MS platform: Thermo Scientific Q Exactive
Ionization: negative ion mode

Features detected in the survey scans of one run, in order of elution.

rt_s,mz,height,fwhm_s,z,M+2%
698,108.029,1.6e5,7,-,-
698,173.093,1.1e5,6,-,-
698,874.093,1.1e5,5,1,43
698,163.999,7.5e4,9,-,-
699,216.098,5.9e5,6,1,-
699,227.086,7.6e4,6,-,-
699,624.065,2.2e5,6,1,27
699,187.003,1.3e5,8,-,-
700,150.023,9.5e4,5,-,-
700,161.045,1.5e5,15,-,-
700,501.045,9.7e4,6,-,-
700,134.047,3.7e5,12,-,-
700,117.068,3.3e5,13,-,-
700,279.094,1.3e5,6,-,-
701,89.024,4.5e5,14,-,-
701,167.013,2.3e5,16,-,-
701,106.041,1.4e5,2,-,-
701,263.068,7.7e4,8,-,-
701,122.024,7.7e4,12,-,-
702,521.033,1.6e5,9,-,-
702,309.109,1.5e5,5,1,-
702,513.664,1.0e5,41,-,-
702,145.014,5.9e5,16,1,-
702,99.006,1.5e5,129,-,-
702,286.978,8.4e4,19,-,-
703,123.964,3.4e5,2,-,-
703,212.059,1.9e5,9,-,-
703,272.999,1.1e5,17,-,-
703,310.090,5.0e5,9,-,-
703,124.052,3.7e5,2,-,-
703,235.953,1.3e5,6,-,-
703,418.000,1.1e5,4,-,-
704,278.000,9.0e4,7,-,-
704,208.985,5.5e5,5,-,-
707,248.193,1.1e5,6,-,-
707,143.991,9.3e4,13,-,-
707,136.051,3.7e5,3,-,-
707,292.061,2.8e5,9,-,-
707,72.993,1.8e5,12,-,-
708,117.037,1.1e5,3,-,-
709,116.112,5.6e5,3,-,-
709,227.067,2.6e5,20,-,-
709,518.101,2.3e5,7,1,12
709,71.013,2.2e5,14,-,-
709,303.158,8.5e4,18,-,-
710,173.056,1.5e5,8,-,-
710,301.151,1.2e5,19,-,-
710,171.066,1.1e5,14,-,-
710,306.040,4.1e5,6,-,-
710,292.080,1.9e5,10,-,-
711,148.051,1.4e5,4,-,-
712,91.031,2.6e5,5,-,-
712,92.062,1.0e5,3,-,-
712,185.155,3.1e5,2,-,-
712,122.975,2.9e5,25,-,-
712,72.993,2.4e5,5,-,-
712,248.194,1.7e5,2,-,-
712,245.217,9.6e4,3,-,-
713,124.991,8.8e4,23,-,-
713,184.996,3.4e5,3,-,-
713,244.976,1.1e5,3,-,-
714,71.013,2.6e5,5,1,-
714,116.111,3.6e5,3,-,-
714,185.156,4.0e5,3,-,-
714,134.047,3.3e5,4,-,-
714,139.043,9.9e4,6,-,-
715,100.030,2.9e5,6,-,-
715,72.993,3.0e5,3,-,-
716,184.997,4.4e5,2,-,-
716,89.024,4.3e5,3,-,-
716,116.112,2.8e5,5,-,-
716,131.044,2.9e5,3,-,-
716,139.043,9.7e4,6,-,-
718,134.047,3.2e5,2,-,-
718,83.025,4.5e5,5,-,-
718,71.013,3.6e5,5,-,-
718,73.020,3.1e5,7,-,-
718,153.058,9.6e4,6,-,-
719,89.024,5.0e5,4,-,-
719,74.999,3.9e5,4,-,-
719,134.047,3.0e5,1,-,-
719,92.063,2.4e5,7,-,-
719,248.199,1.9e5,4,-,-
719,277.087,1.0e5,30,-,-
719,74.044,1.5e5,4,-,-
720,118.001,1.2e5,3,-,-
720,233.154,8.1e4,30,-,-
720,131.044,4.1e5,3,-,-
720,73.020,3.4e5,1,-,-
720,131.090,3.3e5,63,-,-
720,72.993,3.1e5,6,-,-
720,87.027,2.5e5,6,-,-
720,115.040,2.8e5,3,-,-
720,248.197,2.3e5,11,-,-
720,259.129,2.1e5,14,-,-
720,393.141,1.2e5,43,-,-
720,247.942,1.1e5,2,-,-
720,245.219,2.5e5,8,-,-
720,118.081,1.2e5,6,-,-
720,223.056,1.0e5,11,-,-
